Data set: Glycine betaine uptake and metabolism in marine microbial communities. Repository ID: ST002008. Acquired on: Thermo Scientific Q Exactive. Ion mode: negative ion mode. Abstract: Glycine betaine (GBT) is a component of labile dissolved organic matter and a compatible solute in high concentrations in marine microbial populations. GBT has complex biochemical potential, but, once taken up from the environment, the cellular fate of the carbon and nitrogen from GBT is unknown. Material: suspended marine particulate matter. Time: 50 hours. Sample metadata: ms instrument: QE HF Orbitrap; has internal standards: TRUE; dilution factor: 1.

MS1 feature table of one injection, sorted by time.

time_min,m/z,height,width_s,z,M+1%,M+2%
11.82,120.0555,6.7e5,6,-,-,-
11.82,105.0446,6.7e5,5,-,-,-
11.82,171.0668,6.5e5,5,-,-,-
11.82,121.0508,6.2e5,5,-,-,-
11.82,81.0445,6.2e5,6,-,-,-
11.82,82.0286,6.2e5,5,-,-,-
11.82,111.0552,5.9e5,5,-,-,-
11.82,130.0399,5.8e5,5,-,-,-
11.82,157.0510,5.4e5,5,-,-,-
11.82,123.0552,5.4e5,11,-,-,-
11.82,124.0505,5.3e5,6,-,-,-
11.82,138.0662,4.3e5,6,-,-,-
11.82,95.0238,4.1e5,5,-,-,-
11.82,162.0664,4.1e5,12,-,-,-
11.82,107.0239,4.1e5,8,-,-,-
11.82,61.0271,3.4e5,22,-,-,-
11.82,121.0396,3.2e5,14,-,-,-
11.82,97.0395,3.2e5,6,-,-,-
11.82,147.0666,3.2e5,6,-,-,-
11.82,110.0348,3.0e5,14,-,-,-
11.82,137.0346,1.7e5,10,-,-,-
11.84,102.0548,7.0e5,14,-,-,-
11.84,161.0449,3.0e5,21,-,-,-
11.84,60.9780,2.5e5,26,-,-,-
11.84,61.1153,2.5e5,6,-,-,-
11.85,128.0342,6.9e5,13,-,-,-
11.85,60.8696,6.8e5,13,-,-,-
11.85,671.2117,3.4e5,7,-,-,-
11.85,186.0251,2.2e5,9,-,-,-
11.85,214.0801,1.5e5,75,-,-,-
11.87,211.0372,8.5e5,12,-,-,-
11.87,500.2022,3.3e5,7,-,-,-
11.87,375.1311,1.7e5,11,-,-,-
11.87,339.0246,1.4e5,12,-,-,-
11.87,226.0181,1.3e5,9,-,-,-
11.88,130.0399,8.5e5,4,-,-,-
11.88,121.0508,7.9e5,5,-,-,-
11.88,105.0446,7.0e5,4,-,-,-
11.88,120.0556,7.0e5,4,-,-,-
11.88,118.0399,7.0e5,8,-,-,-
11.88,171.0668,6.8e5,4,-,-,-
11.88,163.0616,6.0e5,5,-,-,-
11.88,133.0509,5.7e5,4,-,-,-
11.88,131.0347,5.6e5,5,-,-,-
11.88,134.0349,5.4e5,7,-,-,-
11.88,150.0663,4.1e5,12,-,-,-
11.88,175.0615,3.4e5,10,-,-,-
11.88,61.0358,2.9e5,20,-,-,-
11.88,198.0779,2.7e5,7,-,-,-
11.88,216.0885,2.1e5,6,-,-,-
11.88,199.1696,1.5e5,9,-,-,-
11.88,194.9962,1.5e5,7,-,-,-
11.88,202.0028,1.0e5,8,-,-,-
11.90,61.0172,6.3e5,7,-,-,-
11.90,352.1458,6.0e5,13,-,-,-
11.90,148.0507,5.3e5,5,-,-,-
11.90,159.0667,4.5e5,9,-,-,-
11.90,348.8692,2.5e5,7,-,-,-
11.90,125.0345,2.0e5,15,-,-,-
11.90,100.0392,1.6e5,16,-,-,-
11.90,105.9347,1.4e5,8,-,-,-
11.91,389.1258,1.8e5,10,-,-,-
11.91,149.0458,1.8e5,8,-,-,-
11.93,416.1449,5.1e5,15,-,-,-
11.93,61.0033,4.1e5,8,-,-,-
11.93,168.0270,2.6e5,17,-,-,-
11.93,293.1760,1.2e5,8,-,-,-
11.96,101.0595,3.4e5,32,-,-,-
11.96,210.0589,1.8e5,43,-,-,-
11.99,85.0283,1.7e5,24,-,-,-
12.01,560.8748,1.4e5,9,-,-,-
12.02,131.0352,9.0e5,7,-,-,-
12.02,121.0507,7.1e5,4,-,-,-
12.02,130.0400,6.8e5,4,-,-,-
12.02,157.0509,6.5e5,5,-,-,-
12.02,163.0616,6.4e5,5,-,-,-
12.02,118.0399,6.3e5,4,-,-,-
12.02,171.0667,6.2e5,4,-,-,-
12.02,159.0667,6.0e5,5,-,-,-
12.02,120.0555,5.8e5,4,-,-,-
12.02,186.0777,4.7e5,6,-,-,-
12.02,173.0459,2.0e5,7,-,-,-
12.05,214.0481,8.0e5,12,-,-,-
12.05,60.8696,7.9e5,9,-,-,-
12.07,132.0291,5.7e5,14,-,-,-
12.07,88.0391,1.4e5,21,-,-,-
12.08,72.9918,1.3e5,6,-,-,-
12.10,194.9052,1.1e5,13,-,-,-
12.13,60.8696,8.0e5,5,-,-,-
12.13,61.9984,2.0e5,32,-,-,-
12.16,61.0268,2.8e5,14,-,-,-
12.16,89.0232,8.8e4,7,-,-,-
12.18,100.0392,1.5e5,17,-,-,-
12.20,171.0152,8.7e5,12,-,-,-
12.20,145.0509,5.5e5,5,-,-,-
12.21,77.0533,3.3e5,12,-,-,-
12.21,101.0344,1.2e5,20,-,-,-
12.23,60.9732,2.0e5,11,-,-,-
12.24,147.0288,5.8e5,14,-,-,-
12.24,145.0132,3.5e5,10,-,-,-
12.24,80.9155,1.2e5,21,-,-,-
12.26,73.0282,4.0e5,37,-,-,-
12.26,60.9569,3.1e5,28,-,-,-
12.26,227.8997,2.1e5,60,-,-,-
12.26,116.9333,1.2e5,10,-,-,-
12.28,60.8695,8.1e5,11,-,-,-
12.28,114.9350,2.1e5,55,-,-,-
12.28,61.0088,1.7e5,21,-,-,-
12.28,61.0367,1.5e5,6,-,-,-
12.29,129.0910,1.7e5,34,-,-,-
12.31,193.0712,2.5e5,14,-,-,-
12.31,101.0232,2.1e5,12,-,-,-
12.31,181.0135,2.0e5,12,-,-,-
12.34,188.9538,1.2e5,10,-,-,-
12.36,171.0056,5.4e5,19,-,-,-
12.39,60.9564,3.6e5,33,-,-,-
12.40,60.8697,7.2e5,8,-,-,-
12.42,105.0446,5.2e5,12,-,-,-
12.42,130.0399,5.1e5,6,-,-,-
12.42,123.0552,3.6e5,6,-,-,-
12.42,186.0778,2.6e5,21,-,-,-
12.42,144.0556,2.6e5,12,-,-,-
12.42,162.0664,2.1e5,13,-,-,-
12.42,121.0394,1.8e5,11,-,-,-
12.44,145.0510,8.1e5,6,-,-,-
12.44,120.0556,6.0e5,5,-,-,-
12.44,157.0510,4.5e5,5,-,-,-
12.44,136.0505,4.3e5,11,-,-,-
12.44,148.0506,3.9e5,6,-,-,-
12.44,122.0348,3.2e5,6,-,-,-
12.44,150.0663,2.9e5,7,-,-,-
12.44,138.0662,2.0e5,8,-,-,-
12.44,161.0458,1.2e5,7,-,-,-
12.44,72.9918,1.1e5,9,-,-,-
12.45,222.9144,1.1e5,17,-,-,-
12.50,100.0391,1.0e5,8,-,-,-
12.52,61.0270,3.2e5,14,-,-,-
12.52,116.0242,1.8e5,7,-,-,-
12.52,323.0284,1.5e5,11,-,-,-
12.52,149.0458,1.3e5,13,-,-,-
12.53,131.0353,5.9e5,5,-,-,-
12.53,121.0508,5.3e5,6,-,-,-
12.53,120.0556,5.2e5,4,-,-,-
12.53,171.0667,4.9e5,9,-,-,-
12.53,118.0399,4.5e5,6,-,-,-
12.53,163.0616,4.1e5,12,-,-,-
12.53,175.0616,3.3e5,6,-,-,-
12.53,133.0508,3.3e5,8,-,-,-
12.53,147.0666,2.7e5,11,-,-,-
12.53,189.0773,2.3e5,6,-,-,-
12.53,198.0779,2.0e5,11,-,-,-
12.53,177.0772,1.8e5,11,-,-,-
12.53,125.0345,1.3e5,10,-,-,-
12.56,97.0395,1.7e5,12,-,-,-
12.60,60.8695,7.7e5,6,-,-,-
12.60,188.9536,1.2e5,9,-,-,-
12.60,141.0004,1.1e5,24,-,-,-
12.61,61.0358,3.9e5,26,-,-,-
12.61,210.0589,1.4e5,43,-,-,-
12.61,116.9333,1.3e5,17,-,-,-
12.63,121.0283,8.7e5,14,-,-,-
12.63,61.0174,5.5e5,5,-,-,-
12.63,227.8962,2.2e5,52,-,-,-
12.67,72.0078,1.7e5,47,-,-,-
12.69,103.0024,5.3e5,14,-,-,-
12.69,237.1243,1.2e5,9,-,-,-
12.71,352.1459,4.4e5,11,-,-,-
12.71,60.9788,2.6e5,4,-,-,-
12.71,80.0105,2.2e5,100,-,-,-
12.72,92.0242,7.2e5,4,-,-,-
12.72,68.0129,6.3e5,7,-,-,-
12.72,82.0286,6.0e5,5,-,-,-
12.72,148.0506,5.8e5,5,-,-,-
12.72,136.0505,5.7e5,5,-,-,-
12.72,122.0347,5.2e5,4,-,-,-
12.72,134.0349,5.2e5,4,-,-,-
12.72,133.0509,4.8e5,4,-,-,-
12.72,157.0510,4.8e5,8,-,-,-
12.72,150.0663,4.7e5,5,-,-,-
12.72,86.0235,3.9e5,7,-,-,-
12.72,186.0778,3.7e5,20,-,-,-
12.72,159.0667,3.7e5,6,-,-,-
12.72,111.0551,3.4e5,12,-,-,-
12.72,99.0187,3.2e5,8,-,-,-
12.72,175.0616,3.2e5,9,-,-,-
12.72,138.0661,3.0e5,6,-,-,-
12.72,416.1449,2.8e5,11,-,-,-
12.72,375.1312,2.1e5,15,-,-,-
12.72,100.0392,1.1e5,12,-,-,-
12.74,147.0666,2.3e5,15,-,-,-
12.74,189.0775,1.5e5,7,-,-,-
12.74,100.0028,1.3e5,9,-,-,-
12.77,60.8696,7.9e5,11,-,-,-
12.77,60.9796,4.4e5,11,-,-,-
12.78,202.0728,1.8e5,8,-,-,-
12.78,375.1184,1.4e5,13,-,-,-
12.80,415.1108,1.6e5,8,-,-,-
12.80,115.0024,1.6e5,25,-,-,-
12.82,61.0173,2.7e5,5,-,-,-
12.82,98.9656,1.7e5,12,-,-,-
